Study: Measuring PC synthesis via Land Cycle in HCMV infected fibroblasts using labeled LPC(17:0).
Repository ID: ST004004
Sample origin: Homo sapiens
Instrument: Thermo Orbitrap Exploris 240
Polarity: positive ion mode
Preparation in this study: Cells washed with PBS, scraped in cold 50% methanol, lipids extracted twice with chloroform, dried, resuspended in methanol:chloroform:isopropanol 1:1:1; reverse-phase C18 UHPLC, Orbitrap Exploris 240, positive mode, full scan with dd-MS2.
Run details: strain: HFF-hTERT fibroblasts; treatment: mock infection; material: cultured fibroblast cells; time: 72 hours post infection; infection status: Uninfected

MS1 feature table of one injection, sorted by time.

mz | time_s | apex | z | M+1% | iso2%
589.5165 | 524 | 7.0e4 | - | - | -
631.6031 | 525 | 5.1e5 | 1 | 37 | 23
715.6967 | 525 | 2.5e5 | 1 | 54 | -
824.6518 | 525 | 1.4e5 | - | - | -
650.5717 | 525 | 1.3e5 | 1 | 51 | -
655.5270 | 525 | 7.6e4 | - | - | -
874.7482 | 525 | 7.3e4 | - | - | -
777.5465 | 525 | 5.6e4 | - | - | -
710.6653 | 525 | 5.6e5 | 1 | 63 | 16
636.5582 | 525 | 4.4e5 | 1 | 36 | -
610.6131 | 525 | 2.5e5 | 1 | 35 | -
825.6819 | 525 | 2.2e5 | 1 | 58 | -
596.5660 | 525 | 2.1e5 | 1 | 51 | -
706.6129 | 525 | 1.9e5 | - | - | -
339.2893 | 525 | 1.4e5 | - | - | -
668.6185 | 525 | 9.7e4 | - | - | -
754.6717 | 525 | 7.4e4 | - | - | -
734.6655 | 525 | 6.2e4 | - | - | -
490.3163 | 525 | 4.9e4 | - | - | -
591.5345 | 526 | 5.1e5 | 1 | 48 | 10
814.7122 | 526 | 4.3e5 | - | - | -
836.6939 | 526 | 4.1e5 | 1 | 53 | -
660.6282 | 526 | 9.5e4 | - | - | -
642.6176 | 526 | 9.1e4 | - | - | -
654.6392 | 526 | 6.5e4 | - | - | -
831.7215 | 527 | 2.2e5 | - | - | -
812.6521 | 527 | 8.2e4 | - | - | -
825.6556 | 527 | 8.0e4 | - | - | -
766.5803 | 527 | 7.2e4 | - | - | -
880.6776 | 527 | 6.2e4 | - | - | -
854.7181 | 527 | 5.4e4 | - | - | -
549.5242 | 527 | 4.9e4 | - | - | -
788.6526 | 528 | 1.2e5 | - | - | -
567.5347 | 528 | 6.1e4 | - | - | -
618.6183 | 528 | 5.2e4 | - | - | -
636.6287 | 529 | 5.3e5 | 1 | 47 | -
721.5948 | 529 | 4.3e5 | 1 | 52 | -
723.7333 | 529 | 3.4e5 | 1 | 62 | -
851.6966 | 529 | 2.8e5 | - | - | -
681.6022 | 529 | 1.8e5 | 1 | 45 | -
800.7332 | 529 | 1.7e5 | - | - | -
658.6107 | 529 | 1.5e5 | - | - | -
749.7294 | 529 | 1.1e5 | - | - | -
892.6777 | 529 | 5.9e4 | - | - | -
716.6395 | 530 | 2.6e5 | 1 | 46 | -
835.6939 | 530 | 1.4e5 | - | - | -
664.6238 | 530 | 1.2e5 | 1 | 54 | -
808.7015 | 530 | 1.2e5 | - | - | -
794.6030 | 530 | 1.1e5 | - | - | -
225.1961 | 530 | 7.3e4 | - | - | -
451.3611 | 530 | 6.4e4 | - | - | -
832.7249 | 530 | 6.2e4 | - | - | -
661.6167 | 530 | 5.1e4 | - | - | -
899.6507 | 530 | 4.9e4 | - | - | -
905.6680 | 530 | 2.2e5 | 1 | 55 | -
740.6396 | 530 | 1.0e5 | - | - | -
895.6392 | 530 | 8.8e4 | - | - | -
705.4801 | 530 | 7.9e4 | - | - | -
834.6361 | 530 | 6.2e4 | - | - | -
725.3657 | 530 | 5.2e4 | - | - | -
663.4956 | 531 | 5.5e5 | 1 | 52 | -
724.6445 | 531 | 3.1e5 | 1 | 54 | -
669.5768 | 531 | 2.9e5 | - | - | -
715.5089 | 531 | 1.9e5 | 1 | 34 | -
625.5399 | 531 | 1.7e5 | - | - | -
830.6634 | 531 | 1.7e5 | - | - | -
537.5240 | 531 | 1.4e5 | - | - | -
922.6580 | 531 | 8.7e4 | 1 | 53 | -
1273.0596 | 531 | 7.9e4 | - | - | -
1037.7975 | 531 | 7.8e4 | - | - | -
789.6561 | 531 | 7.7e4 | - | - | -
850.6286 | 531 | 7.4e4 | - | - | -
625.2360 | 531 | 7.3e4 | - | - | -
973.6558 | 531 | 6.7e4 | - | - | -
827.6716 | 531 | 5.8e4 | - | - | -
427.3690 | 531 | 4.9e4 | - | - | -
868.6778 | 532 | 1.9e5 | 1 | 52 | -
863.6964 | 532 | 1.8e5 | 1 | 58 | -
852.6998 | 532 | 1.8e5 | - | - | -
874.7104 | 532 | 1.2e5 | - | - | -
652.5869 | 532 | 1.1e5 | 1 | 55 | -
657.5426 | 532 | 1.0e5 | - | - | -
619.6026 | 532 | 9.2e4 | - | - | -
852.7270 | 532 | 9.0e4 | - | - | -
258.2701 | 532 | 8.7e4 | - | - | -
873.7091 | 532 | 8.4e4 | - | - | -
810.6364 | 532 | 7.5e4 | - | - | -
850.6670 | 532 | 7.4e4 | - | - | -
762.2167 | 532 | 5.4e4 | - | - | -
702.3997 | 532 | 4.9e4 | - | - | -
674.6243 | 533 | 3.6e5 | 1 | 48 | -
775.7446 | 533 | 3.5e5 | 1 | 59 | -
327.2892 | 533 | 2.8e5 | - | - | -
696.6056 | 533 | 2.6e5 | 1 | 44 | -
735.7331 | 533 | 2.1e5 | 1 | 73 | -
612.6075 | 533 | 1.9e5 | 1 | 41 | -
686.5841 | 533 | 1.7e5 | - | - | -
612.1805 | 533 | 1.3e5 | - | - | -
624.5584 | 533 | 1.1e5 | - | - | -
774.7484 | 533 | 1.1e5 | - | - | -
732.4992 | 533 | 8.9e4 | - | - | -
761.7293 | 533 | 6.6e4 | - | - | -
707.7019 | 533 | 6.2e4 | - | - | -
720.4101 | 533 | 5.6e4 | - | - | -
919.6836 | 533 | 4.9e4 | - | - | -
718.5741 | 533 | 4.9e4 | - | - | -
1267.1488 | 534 | 1.4e5 | 1 | 57 | -
663.5332 | 534 | 1.2e5 | - | - | -
534.5243 | 534 | 1.1e5 | - | - | -
584.5657 | 534 | 7.3e4 | - | - | -
550.5557 | 534 | 5.6e4 | - | - | -
381.2975 | 534 | 4.8e4 | - | - | -
656.6184 | 534 | 5.2e5 | 1 | 50 | -
1217.0675 | 534 | 3.2e5 | - | - | -
313.2735 | 534 | 3.1e5 | - | - | -
742.6715 | 534 | 2.5e5 | 1 | 39 | -
696.6496 | 534 | 1.7e5 | - | - | -
766.6550 | 534 | 1.6e5 | 1 | 49 | -
597.5451 | 534 | 1.5e5 | - | - | -
756.6872 | 534 | 1.4e5 | - | - | -
658.5780 | 534 | 1.2e5 | - | - | -
1009.8027 | 534 | 1.1e5 | 1 | 59 | -
677.4851 | 534 | 1.1e5 | - | - | -
628.5873 | 534 | 8.4e4 | - | - | -
850.7483 | 534 | 7.8e4 | - | - | -
341.3049 | 535 | 6.2e5 | 1 | 22 | -
635.5008 | 535 | 5.8e5 | 1 | 41 | -
687.5140 | 535 | 2.0e5 | 1 | 61 | -
856.6780 | 535 | 1.8e5 | 1 | 58 | -
670.6336 | 535 | 1.6e5 | - | - | -
679.4303 | 535 | 1.1e5 | - | - | -
635.5758 | 535 | 9.8e4 | - | - | -
680.7023 | 536 | 1.4e5 | - | - | -
676.6597 | 536 | 1.2e5 | - | - | -
784.6654 | 536 | 1.1e5 | 1 | 56 | -
780.5504 | 536 | 9.3e4 | - | - | -
824.6965 | 536 | 7.9e4 | - | - | -
579.5821 | 537 | 2.6e5 | 1 | 49 | -
606.6182 | 538 | 1.3e5 | 1 | 43 | -
563.5395 | 538 | 8.5e4 | 1 | 50 | -
666.6868 | 538 | 6.3e4 | - | - | -
852.6458 | 538 | 4.9e4 | 1 | 66 | -
850.7096 | 539 | 1.9e5 | 1 | 47 | -
828.7277 | 539 | 1.8e5 | - | - | -
646.6107 | 539 | 1.8e5 | 1 | 41 | -
664.5873 | 539 | 1.5e5 | 1 | 51 | -
669.5427 | 539 | 1.4e5 | 1 | 39 | -
793.6733 | 539 | 1.0e5 | - | - | -
748.6807 | 539 | 7.8e4 | - | - | -
581.5503 | 539 | 7.5e4 | - | - | -
725.7491 | 539 | 7.4e4 | - | - | -
640.5873 | 539 | 4.7e5 | 1 | 44 | -
724.6809 | 539 | 2.0e5 | 1 | 66 | -
668.6551 | 539 | 1.5e5 | - | - | -
339.2892 | 539 | 9.4e4 | - | - | -
861.7094 | 539 | 8.4e4 | - | - | -
682.6706 | 539 | 6.7e4 | - | - | -
645.5426 | 540 | 4.3e5 | 1 | 48 | -
839.6977 | 540 | 1.7e5 | - | - | -
691.5269 | 540 | 1.4e5 | 1 | 47 | -
656.6338 | 540 | 1.4e5 | 1 | 56 | -
674.6440 | 540 | 1.3e5 | 1 | 48 | -
752.6756 | 540 | 1.2e5 | 1 | 54 | -
696.6260 | 540 | 8.0e4 | - | - | -
743.5405 | 540 | 6.3e4 | - | - | -
825.6997 | 540 | 5.9e4 | - | - | -
740.6759 | 541 | 4.3e5 | 1 | 48 | -
605.5502 | 541 | 3.0e5 | 1 | 47 | -
792.6705 | 541 | 1.7e5 | - | - | -
668.5822 | 541 | 1.3e5 | 1 | 43 | -
826.6677 | 541 | 1.1e5 | - | - | -
642.6030 | 541 | 5.3e4 | - | - | -
509.4564 | 542 | 4.1e5 | 1 | 33 | -
632.6338 | 542 | 2.6e5 | 1 | 50 | -
767.6211 | 542 | 1.2e5 | - | - | -
719.6060 | 542 | 9.2e4 | - | - | -
802.6179 | 542 | 5.7e4 | - | - | -
734.5692 | 542 | 5.3e4 | - | - | -
302.3052 | 542 | 5.1e4 | - | - | -
772.2730 | 543 | 4.0e5 | 1 | 64 | 39
672.6261 | 543 | 3.5e5 | 1 | 52 | -
737.7490 | 543 | 2.8e5 | 1 | 52 | -
751.7643 | 543 | 2.2e5 | 1 | 49 | -
603.5325 | 543 | 1.1e5 | - | - | -
840.7272 | 543 | 8.6e4 | 1 | 50 | -
810.6812 | 543 | 8.1e4 | - | - | -
662.6251 | 543 | 7.3e4 | - | - | -
676.6405 | 543 | 7.3e4 | - | - | -
777.7606 | 543 | 7.1e4 | - | - | -
647.5588 | 543 | 6.3e4 | - | - | -
723.7333 | 543 | 5.7e4 | - | - | -
762.5901 | 543 | 5.6e4 | - | - | -
658.6106 | 544 | 6.0e5 | 1 | 49 | -
786.6362 | 544 | 1.1e5 | 1 | 75 | -
862.7109 | 544 | 1.0e5 | - | - | -
876.7638 | 544 | 9.6e4 | 1 | 55 | -
607.5661 | 544 | 9.5e4 | - | - | -
763.7452 | 544 | 8.0e4 | - | - | -
840.7005 | 544 | 9.8e4 | - | - | -
708.6285 | 544 | 8.0e4 | - | - | -
894.6931 | 544 | 7.4e4 | - | - | -
882.6933 | 544 | 6.5e4 | - | - | -
919.6830 | 544 | 5.0e4 | - | - | -
551.5398 | 545 | 2.2e5 | 1 | 47 | -
313.2737 | 545 | 8.2e4 | - | - | -
288.9218 | 545 | 7.1e4 | - | - | -
803.6717 | 545 | 5.9e4 | - | - | -
684.6270 | 546 | 4.1e5 | 1 | 55 | -
591.5322 | 546 | 2.8e5 | 1 | 32 | -
569.5503 | 546 | 1.8e5 | 1 | 34 | -
763.7643 | 546 | 1.7e5 | 1 | 49 | -
670.6708 | 546 | 8.3e4 | - | - | -
666.6029 | 546 | 6.9e4 | 1 | 56 | -
855.7301 | 547 | 1.5e5 | - | - | -
678.6028 | 547 | 5.9e4 | - | - | -
813.6568 | 547 | 5.5e4 | - | - | -
628.5873 | 548 | 1.3e5 | 1 | 49 | -
671.5585 | 548 | 5.5e4 | - | - | -
912.7060 | 548 | 4.9e4 | - | - | -
593.5503 | 548 | 3.0e5 | 1 | 49 | -
633.5427 | 548 | 2.5e5 | 1 | 40 | -
712.6810 | 548 | 1.4e5 | 1 | 58 | -
649.5917 | 549 | 2.0e5 | 1 | 54 | -
856.7338 | 549 | 9.1e4 | 1 | 38 | -
845.6814 | 549 | 5.3e4 | 1 | 50 | -
689.5837 | 549 | 4.9e4 | - | - | -
515.3867 | 550 | 1.2e5 | - | - | -
676.6598 | 550 | 5.2e4 | - | - | -
802.6680 | 551 | 1.0e5 | - | - | -
631.6133 | 551 | 6.9e4 | - | - | -
906.2579 | 552 | 3.6e5 | 1 | 79 | 62
620.6337 | 552 | 1.2e5 | 1 | 43 | -
844.6786 | 552 | 8.8e4 | - | - | -
617.5474 | 552 | 7.4e4 | - | - | -
660.6264 | 553 | 2.0e5 | 1 | 47 | -
739.7646 | 553 | 1.1e5 | - | - | -
830.6634 | 553 | 1.2e5 | - | - | -
682.6704 | 553 | 6.9e4 | - | - | -
654.6032 | 553 | 5.6e4 | - | - | -
852.6442 | 553 | 5.5e4 | - | - | -
871.6968 | 554 | 9.6e4 | - | - | -
876.7275 | 555 | 6.2e4 | - | - | -
686.6416 | 556 | 1.9e5 | 1 | 54 | -
765.7800 | 556 | 8.2e4 | 1 | 67 | -
791.7761 | 556 | 6.9e4 | - | - | -
690.6562 | 556 | 6.2e4 | - | - | -
777.7604 | 557 | 3.0e5 | 1 | 59 | -
676.6401 | 557 | 2.6e5 | 1 | 43 | -
737.7489 | 557 | 2.1e5 | 1 | 57 | -
614.6230 | 557 | 1.4e5 | 1 | 46 | -
688.5999 | 557 | 1.1e5 | - | - | -
740.6135 | 557 | 7.2e4 | - | - | -
763.7454 | 557 | 5.2e4 | - | - | -
625.2361 | 558 | 7.7e4 | - | - | -
776.7640 | 558 | 7.2e4 | - | - | -
679.4302 | 558 | 2.5e5 | 1 | 37 | -
870.6934 | 558 | 1.7e5 | - | - | -
780.5504 | 558 | 1.7e5 | 1 | 60 | -
831.7319 | 559 | 2.1e5 | 1 | 61 | -
467.1653 | 559 | 5.3e4 | - | - | -
676.6594 | 560 | 4.7e5 | 1 | 44 | -
658.6492 | 560 | 3.8e5 | 1 | 45 | -
691.5267 | 560 | 2.9e5 | 1 | 38 | -
698.6415 | 560 | 2.3e5 | 1 | 45 | -
605.5479 | 560 | 1.8e5 | - | - | -
565.5553 | 560 | 1.4e5 | 1 | 31 | -
583.5656 | 560 | 1.0e5 | - | - | -
778.7831 | 560 | 6.8e4 | - | - | -
684.6858 | 560 | 5.5e4 | - | - | -
752.6753 | 561 | 2.1e5 | 1 | 42 | -
843.7303 | 561 | 1.9e5 | 1 | 57 | -
697.6077 | 561 | 1.7e5 | - | - | -
743.5399 | 561 | 1.3e5 | - | - | -
653.5710 | 561 | 1.0e5 | 1 | 61 | -
896.7091 | 561 | 7.8e4 | - | - | -
852.6828 | 561 | 7.0e4 | - | - | -
768.6706 | 561 | 6.1e4 | - | - | -
760.5303 | 561 | 5.1e4 | - | - | -
828.6850 | 562 | 8.3e4 | - | - | -
713.5463 | 562 | 7.6e4 | - | - | -
769.6734 | 562 | 6.1e4 | - | - | -
878.6986 | 562 | 6.0e4 | 1 | 69 | -
770.7024 | 562 | 4.3e5 | 1 | 58 | -
1267.1722 | 562 | 3.8e5 | - | - | -
625.5762 | 562 | 3.7e5 | 1 | 36 | -
1300.1224 | 562 | 3.0e5 | 1 | 84 | 32
686.6090 | 562 | 2.7e5 | 1 | 47 | -
783.5321 | 562 | 2.3e5 | - | - | -
691.5641 | 562 | 1.9e5 | 1 | 53 | -
656.6182 | 562 | 1.9e5 | 1 | 42 | -
709.5281 | 562 | 1.6e5 | - | - | -
784.7179 | 562 | 1.4e5 | - | - | -
785.7220 | 562 | 1.3e5 | - | - | -
777.5154 | 562 | 1.3e5 | - | - | -
515.3868 | 562 | 1.0e5 | - | - | -
769.7067 | 562 | 1.0e5 | - | - | -
814.7094 | 562 | 9.1e4 | - | - | -
1032.8787 | 562 | 8.9e4 | - | - | -
902.8141 | 562 | 8.3e4 | - | - | -
794.6859 | 562 | 6.5e4 | 1 | 64 | -
620.5607 | 562 | 6.4e4 | - | - | -
399.3663 | 562 | 5.3e4 | - | - | -
812.6960 | 562 | 5.3e4 | - | - | -
698.6647 | 563 | 4.6e5 | 1 | 46 | -
724.6807 | 563 | 3.7e5 | 1 | 51 | -
705.5165 | 563 | 2.9e5 | 1 | 49 | -
669.6135 | 563 | 2.8e5 | - | - | -
732.5352 | 563 | 2.8e5 | 1 | 32 | -
1037.8340 | 563 | 1.8e5 | 1 | 76 | 34
1023.7456 | 563 | 1.1e5 | - | - | -
631.4816 | 563 | 1.1e5 | - | - | -
1047.7819 | 563 | 9.7e4 | - | - | -
800.5225 | 563 | 9.1e4 | - | - | -
728.6551 | 563 | 8.7e4 | - | - | -
735.5716 | 563 | 7.3e4 | - | - | -
355.0699 | 563 | 6.2e4 | - | - | -
371.3155 | 563 | 6.0e4 | - | - | -
394.3470 | 563 | 5.4e4 | - | - | -
543.4297 | 563 | 5.1e4 | - | - | -
928.7584 | 564 | 7.8e4 | 1 | 65 | -
725.3654 | 564 | 7.6e4 | - | - | -
566.5699 | 564 | 6.1e4 | - | - | -
829.6869 | 564 | 5.9e4 | - | - | -
816.6837 | 564 | 5.9e4 | - | - | -
846.2911 | 565 | 2.9e5 | 1 | 78 | 55
634.6493 | 565 | 1.5e5 | 1 | 48 | -
884.7091 | 565 | 6.6e4 | 1 | 89 | -
1044.8196 | 565 | 5.5e4 | - | - | -
674.6416 | 567 | 2.6e5 | 1 | 52 | -
753.7800 | 567 | 1.2e5 | 1 | 70 | -
678.6755 | 569 | 1.4e5 | 1 | 43 | -
646.6494 | 570 | 5.7e5 | 1 | 46 | -
664.6601 | 570 | 4.8e5 | 1 | 51 | 12
686.6418 | 570 | 3.1e5 | 1 | 34 | 10
765.7801 | 570 | 1.5e5 | 1 | 47 | -
696.6132 | 570 | 1.2e5 | 1 | 53 | -
980.2769 | 571 | 2.8e5 | 1 | 88 | 65
854.6989 | 571 | 5.1e4 | - | - | -
780.7069 | 571 | 8.6e4 | 1 | 60 | -
672.6652 | 572 | 5.7e4 | - | - | -
690.6755 | 573 | 6.9e4 | 1 | 52 | -
768.7068 | 575 | 2.9e5 | 1 | 56 | 14
509.4564 | 575 | 2.4e5 | - | - | -
537.4877 | 575 | 1.3e5 | 1 | 36 | -
719.5582 | 575 | 9.8e4 | 1 | 45 | -
742.6823 | 576 | 5.0e4 | - | - | -
856.7222 | 576 | 7.6e4 | 1 | 64 | -
740.7121 | 576 | 5.5e4 | - | - | -
766.5802 | 577 | 5.2e4 | - | - | -
699.5961 | 578 | 7.3e4 | - | - | -
830.6990 | 578 | 6.0e4 | - | - | -
666.6757 | 579 | 3.9e5 | 1 | 51 | 15
767.7957 | 579 | 6.0e4 | - | - | -
688.6574 | 580 | 8.7e4 | 1 | 52 | -
904.7588 | 580 | 5.1e4 | - | - | -
872.7091 | 580 | 5.0e4 | 1 | 69 | -
930.7742 | 582 | 6.2e4 | 1 | 58 | -
660.6651 | 584 | 1.6e5 | 1 | 50 | -
678.6755 | 584 | 1.5e5 | 1 | 52 | -
700.6570 | 584 | 8.0e4 | - | - | -
779.7956 | 584 | 5.1e4 | - | - | -
920.3099 | 586 | 1.3e5 | 1 | 80 | 57
898.7245 | 588 | 6.6e4 | 1 | 78 | -
482.4284 | 589 | 9.0e4 | - | - | -
740.6757 | 590 | 5.3e5 | 1 | 49 | 13
509.4563 | 590 | 4.1e5 | 1 | 26 | -
1055.2966 | 590 | 2.9e5 | 1 | 78 | 46
537.4876 | 590 | 2.6e5 | 1 | 39 | -
1054.2958 | 590 | 2.6e5 | - | - | -
719.5581 | 590 | 2.0e5 | 1 | 40 | -
754.7275 | 590 | 1.7e5 | 1 | 51 | -
670.6339 | 590 | 1.4e5 | 1 | 52 | -
725.6389 | 590 | 1.3e5 | - | - | -
780.7067 | 590 | 1.3e5 | 1 | 64 | -
771.5713 | 590 | 9.6e4 | - | - | -
681.6025 | 590 | 5.1e4 | - | - | -
635.5970 | 590 | 2.7e5 | 1 | 38 | -
675.5892 | 590 | 2.3e5 | 1 | 40 | -
910.7481 | 590 | 5.1e4 | 1 | 53 | -
660.6138 | 592 | 1.3e5 | - | - | -
724.7172 | 592 | 5.9e4 | - | - | -
680.6912 | 593 | 9.5e4 | 1 | 55 | -
473.4692 | 593 | 8.5e4 | - | - | -
451.4873 | 594 | 1.4e5 | 1 | 28 | -
685.4142 | 594 | 7.6e4 | - | - | -
760.6439 | 594 | 6.1e4 | - | - | -
724.6444 | 597 | 8.5e4 | 1 | 44 | -
661.6170 | 597 | 6.2e4 | - | - | -
932.7897 | 598 | 5.4e4 | - | - | -
665.5692 | 601 | 7.7e4 | - | - | -
1405.9937 | 601 | 4.9e4 | - | - | -
209.1172 | 602 | 4.1e5 | - | - | -
1409.9456 | 602 | 5.0e4 | - | - | -
679.6019 | 603 | 1.1e5 | 1 | 54 | -
687.6759 | 604 | 4.9e4 | - | - | -
1404.9902 | 604 | 6.4e4 | - | - | -
995.3296 | 605 | 1.2e5 | 1 | 75 | 53
994.3290 | 605 | 1.0e5 | - | - | -
728.6668 | 606 | 2.1e5 | - | - | -
796.7381 | 606 | 1.8e5 | 1 | 62 | -
